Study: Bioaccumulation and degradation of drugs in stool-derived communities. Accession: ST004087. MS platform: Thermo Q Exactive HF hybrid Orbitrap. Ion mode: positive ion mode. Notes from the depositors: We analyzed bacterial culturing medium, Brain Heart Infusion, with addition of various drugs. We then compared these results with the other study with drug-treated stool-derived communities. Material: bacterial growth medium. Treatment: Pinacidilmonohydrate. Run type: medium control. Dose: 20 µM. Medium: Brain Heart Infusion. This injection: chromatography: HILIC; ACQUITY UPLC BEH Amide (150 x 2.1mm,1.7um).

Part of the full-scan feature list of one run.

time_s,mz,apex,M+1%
26,261.1597,1.8e6,-
26,193.1336,1.7e6,-
26,99.0141,1.6e6,-
26,359.8187,1.6e6,-
26,274.2740,1.6e6,-
26,166.0975,1.6e6,-
26,120.0446,1.5e6,-
26,453.3072,1.4e6,-
26,285.8934,1.4e6,-
26,354.1112,1.3e6,-
26,178.0863,1.3e6,-
26,112.0182,1.3e6,-
26,183.1492,1.3e6,-
26,433.8191,1.2e6,-
26,169.9773,1.1e6,-
26,230.1175,1.1e6,-
26,196.0969,1.1e6,-
26,152.1070,1.1e6,-
26,136.0757,1.0e6,-
26,301.2121,9.0e5,-
26,332.9112,8.9e5,-
26,219.1744,8.9e5,-
26,405.8244,8.8e5,-
26,88.0761,8.5e5,-
26,246.8624,7.4e5,-
26,190.0862,7.4e5,-
26,235.1077,7.4e5,-
26,169.1336,6.9e5,-
26,160.0969,6.7e5,-
26,83.0608,6.5e5,-
26,170.0812,6.2e5,-
26,122.0602,6.2e5,-
26,189.1021,5.9e5,-
26,200.1070,5.6e5,-
26,205.0172,5.6e5,-
26,127.0391,5.4e5,-
26,196.0480,5.4e5,-
26,407.8242,5.3e5,-
26,109.5218,5.2e5,-
26,124.0394,5.2e5,-
26,175.0865,4.8e5,-
26,257.1286,4.7e5,-
26,283.1652,4.6e5,-
26,141.0659,4.4e5,-
26,253.1911,4.3e5,-
26,154.1227,4.0e5,-
26,354.9321,3.4e5,-
26,152.9949,3.4e5,-
26,386.0798,2.6e6,-
26,158.0812,1.4e6,-
26,186.1124,8.6e5,-
26,61.2815,8.1e5,-
26,286.1550,7.7e5,-
26,358.1760,6.3e5,-
26,154.0742,5.5e5,-
26,126.0551,5.2e5,-
26,225.1595,4.2e5,-
26,329.0253,4.0e6,14
26,284.1394,4.0e6,24
26,349.1197,3.4e6,-
26,370.0519,1.9e6,13
26,351.1178,1.7e6,-
26,151.0866,1.6e6,-
26,146.0812,7.7e5,-
26,300.1705,6.3e5,-
26,311.1965,5.9e5,-
26,427.1062,4.7e5,-
26,174.0760,4.1e5,-
26,163.0866,3.8e5,-
26,492.0265,3.7e5,-
27,553.2572,4.3e6,37
27,95.0607,2.5e6,-
27,145.0509,2.1e6,-
27,533.0529,1.7e6,30
27,491.3353,1.2e6,-
27,61.7930,9.5e5,-
27,107.0528,9.4e5,-
27,162.0774,8.9e5,-
27,192.1131,8.7e5,-
27,284.1269,7.9e5,-
27,61.7940,7.1e5,-
27,127.0867,5.7e5,-
27,160.0757,5.5e5,-
27,119.0605,4.1e5,-
27,515.9815,3.7e5,-
27,268.1532,4.4e6,17
27,346.0961,3.0e6,21
27,591.2605,2.3e6,-
27,108.0810,1.8e6,-
27,124.0758,1.6e6,-
27,133.0761,1.5e6,-
27,202.1227,6.6e5,-
27,581.2313,6.5e5,-
27,304.2243,5.2e5,-
27,309.1798,4.9e5,-
27,385.1271,4.8e5,-
27,487.0478,4.1e5,-
27,428.1489,3.7e5,-
27,145.0761,3.2e5,-
28,114.0916,4.3e6,-
28,96.0446,3.1e6,-
28,220.1444,3.0e6,10
28,231.1159,1.5e6,-
28,140.1070,1.1e6,-
28,130.0864,1.0e6,-
28,379.1062,8.4e5,-
28,377.0938,8.1e5,-
28,218.1539,4.1e5,-
28,336.0844,4.0e5,-
28,410.1707,3.9e5,-
28,241.9956,3.9e5,-
28,404.1125,3.9e5,-
28,385.9256,1.5e6,17
28,61.0402,1.1e6,-
28,201.9910,7.2e5,-
28,188.0928,5.6e5,-
28,147.0917,5.3e5,-
28,427.0619,4.6e5,-
28,100.1124,3.9e5,-
28,281.0220,2.9e6,12
28,233.1033,1.3e6,-
28,133.1054,1.0e6,-
28,201.1233,8.6e5,-
28,104.0709,6.6e5,-
28,367.1063,4.5e5,-
29,90.0554,3.1e6,-
29,255.0763,2.4e6,-
29,317.2072,7.6e5,-
29,172.9563,5.5e5,-
29,163.0696,4.2e5,-
29,239.0113,4.0e5,-
29,318.8866,3.7e5,-
29,315.1917,9.5e5,-
29,228.1231,9.1e5,-
29,230.1751,6.8e5,-
29,442.9834,5.6e5,-
29,276.1229,3.5e5,-
30,239.9954,2.4e6,-
30,114.0551,2.3e6,-
30,301.1759,1.8e6,-
30,354.2388,1.3e6,19
30,215.0850,1.1e6,-
30,327.1916,1.0e6,-
30,156.0656,4.6e5,-
30,384.3473,4.5e5,-
30,407.9464,4.5e5,-
30,680.4803,4.3e5,-
30,147.9836,3.5e5,-
30,228.1960,3.4e5,-
30,99.0138,3.3e5,-
30,197.0009,4.3e6,-
30,128.0708,2.1e6,-
30,155.9743,1.7e6,-
30,121.0762,1.7e6,-
30,199.0011,9.7e5,-
30,303.0427,9.3e5,-
30,216.1595,8.5e5,-
30,173.9848,6.0e5,-
30,342.9312,5.2e5,-
30,207.1241,4.3e5,-
30,458.1373,3.2e5,-
30,231.1166,1.9e6,-
30,340.2231,8.8e5,-
30,264.1594,8.1e5,-
30,287.1602,5.9e5,-
30,338.3418,3.8e5,-
30,262.1076,3.5e5,-
31,96.0447,4.7e6,-
31,164.0706,2.2e6,12
31,297.0535,6.9e5,-
31,105.9542,3.6e5,-
31,74.0605,4.6e5,-
31,70.0656,4.4e5,-
31,99.0141,4.3e5,-
32,60.0450,4.4e6,-
32,162.0662,4.2e6,-
32,271.2016,2.0e6,15
32,144.1019,2.0e6,-
32,155.0815,1.9e6,-
32,166.0975,1.4e6,-
32,275.1391,1.3e6,-
32,172.0968,1.1e6,-
32,398.2286,1.1e6,-
32,291.1705,1.0e6,-
32,158.1176,9.3e5,-
32,206.1288,8.3e5,-
32,326.2076,6.8e5,-
32,265.1549,6.6e5,-
32,237.1234,6.1e5,-
32,153.0740,5.7e5,-
32,269.1497,3.9e5,-
32,167.0897,3.6e5,-
32,86.0968,4.5e6,8
32,257.1860,4.0e6,13
32,356.2545,3.3e6,26
32,72.0813,2.4e6,-
32,326.0798,2.0e6,-
32,185.1285,2.0e6,-
32,188.1282,1.7e6,-
32,111.0205,1.6e6,-
32,188.0741,1.5e6,-
32,239.1391,1.3e6,-
32,342.2388,1.1e6,-
32,89.5071,1.1e6,-
32,312.0643,1.0e6,-
32,98.0604,9.9e5,-
32,310.0484,8.9e5,-
32,212.1282,7.8e5,-
32,343.2230,7.7e5,-
32,109.0226,7.7e5,-
32,390.2389,7.4e5,-
32,126.0915,7.2e5,-
32,279.1703,6.8e5,-
32,226.1074,6.4e5,-
32,211.1079,6.0e5,-
32,303.0097,5.7e5,-
32,289.1758,5.5e5,-
32,305.1861,4.8e5,-
32,215.1391,4.6e5,-
32,229.1548,4.3e5,-
32,222.1125,3.2e5,-
32,384.2130,4.4e6,21
32,169.0972,3.6e6,9
32,112.0759,1.7e6,-
32,227.0114,1.7e6,-
32,236.1282,1.7e6,-
32,285.1440,1.6e6,-
32,452.1829,1.5e6,-
32,230.1389,1.5e6,-
32,243.1704,1.1e6,-
32,171.1128,1.0e6,-
32,185.0744,7.5e5,-
32,116.0820,6.9e5,-
32,324.1916,6.6e5,-
32,267.1342,6.5e5,-
32,475.2586,6.4e5,-
32,300.1344,6.2e5,-
32,200.0919,5.8e5,-
32,258.1454,5.4e5,-
32,358.1765,5.3e5,-
32,321.1809,5.0e5,-
32,223.1077,4.8e5,-
32,185.9844,4.5e5,-
32,313.1759,4.1e5,-
32,289.1578,4.0e5,-
32,410.2285,4.0e5,-
32,142.1227,4.0e5,-
32,344.0363,3.7e5,-
32,241.1183,3.5e5,-
33,169.0609,2.0e6,-
33,152.0343,1.6e6,-
33,299.1602,8.3e5,-
33,192.1019,8.1e5,-
33,398.2652,7.9e5,-
33,198.1125,7.6e5,-
33,198.1239,7.3e5,-
33,120.0657,7.2e5,-
33,406.1951,7.0e5,-
33,273.1445,5.3e5,-
33,213.1235,4.3e5,-
33,487.2918,4.0e5,-
33,360.1806,3.6e5,-
33,429.2710,3.4e5,-
33,128.5138,3.8e6,-
33,319.1864,2.2e6,-
33,167.0816,1.6e6,-
33,301.2124,1.6e6,-
33,199.1442,1.5e6,-
33,453.3072,1.5e6,-
33,194.1288,1.0e6,-
33,241.0269,9.5e5,-
33,152.1070,6.0e5,-
33,239.1489,5.1e5,-
33,233.9882,5.0e5,-
33,238.1073,5.0e5,-
34,287.1966,3.6e6,-
34,117.0059,3.4e6,-
34,196.9566,3.3e6,-
34,217.9773,3.0e6,-
34,175.9827,2.3e6,-
34,158.0634,1.8e6,-
34,108.0007,1.2e6,-
34,232.0638,1.1e6,-
34,180.1132,6.2e5,-
34,300.2018,5.5e5,-
34,176.9506,1.2e6,-
34,252.1231,4.6e6,-
34,147.0074,3.5e6,-
34,349.1196,3.3e6,-
34,365.9027,3.1e6,-
34,97.0400,2.5e6,-
34,324.8763,1.9e6,-
34,134.9563,1.7e6,-
34,439.0622,1.2e6,-
34,225.1234,9.7e5,-
35,402.8899,2.3e6,-
35,212.0917,1.9e6,-
35,184.0967,1.0e6,-
35,111.0555,1.3e6,-
35,101.0034,3.5e6,-
35,260.9558,1.7e6,-
36,81.0143,3.1e6,-
36,83.0166,1.4e6,-
36,65.9940,3.6e6,-
36,165.5011,2.7e6,-
36,81.0039,2.3e6,-
36,145.4896,1.2e6,-
36,81.0199,4.0e6,-
36,145.9856,3.3e6,-
36,62.9904,3.2e6,-
36,221.9730,2.2e6,-
36,158.0420,1.9e6,-
36,161.0267,1.8e6,-
36,143.9902,1.7e6,-
37,61.5429,9.6e5,-
37,62.0190,3.9e6,-
37,63.0070,2.5e6,-
37,247.1681,2.2e6,-
38,254.9646,3.7e6,-
38,124.0758,4.6e6,-
38,115.0504,2.5e6,-
38,255.9629,1.7e6,-
38,142.0862,1.3e6,-
38,157.0439,3.3e6,-
39,162.0774,2.7e6,-
39,273.1808,2.6e6,-
39,453.3071,1.5e6,-
39,96.0480,1.1e6,-
39,146.0600,2.7e6,-
39,160.0969,2.4e6,-
39,170.0812,8.1e5,-
40,204.1230,3.2e6,-
40,181.0971,1.8e6,-
40,384.2494,8.8e5,-
40,174.1125,8.4e5,-
40,339.1373,4.0e6,-
40,168.1019,1.5e6,-
40,184.1161,1.1e6,-
40,439.2911,9.8e5,-
40,186.1126,8.4e5,-
40,305.1707,3.6e6,-
40,186.0760,1.9e6,-
40,259.1653,1.6e6,-
40,188.0917,1.5e6,-
40,225.1234,1.5e6,-
40,336.1664,1.4e6,-
40,164.0931,7.2e5,-
41,138.0914,3.8e6,-
41,154.0863,3.7e6,-
41,134.9564,1.6e6,-
41,104.0709,1.5e6,-
41,421.2445,1.3e6,-
41,361.0478,1.2e6,-
41,365.1704,1.1e6,-
41,283.1055,1.0e6,-
41,301.1184,9.6e5,-
41,293.1132,8.2e5,-
41,299.0329,6.2e5,-
41,108.0446,1.3e6,-
41,218.9756,8.0e5,-
41,172.1332,4.2e5,-
42,81.0264,4.0e6,-
42,220.9761,1.5e6,-
42,221.9677,1.4e6,-
42,287.1964,7.8e5,-
42,378.0384,6.7e5,-
42,233.0956,6.4e5,-
42,149.0710,2.8e6,-
42,108.0008,5.4e5,-
42,224.1394,5.3e5,-
42,117.0059,2.7e6,-
42,207.1856,2.3e6,-
42,241.0820,9.1e5,-
42,135.0554,7.3e5,-
42,292.0300,5.5e5,-
43,236.9627,4.3e6,-
43,111.0205,9.0e5,-
43,170.1006,7.5e5,-
43,260.9760,5.4e5,-
43,350.1497,4.8e5,-
43,209.9440,4.7e5,-
43,128.5139,2.1e6,-
43,199.9754,1.6e6,-
43,139.9880,1.4e6,-
43,370.2336,1.2e6,-
43,547.2794,6.4e5,-
43,368.9026,6.0e5,-
43,177.1023,5.7e5,-
43,163.0867,5.3e5,-
43,194.0813,4.3e5,-
43,278.0147,4.3e5,-
43,309.1453,4.2e5,-
43,227.1391,4.5e6,-
43,122.0966,3.4e6,12
43,168.0631,2.9e6,-
43,128.0708,2.4e6,-
43,229.1547,2.0e6,-
43,241.1699,1.4e6,-
43,236.0951,1.1e6,-
43,301.0482,1.1e6,-
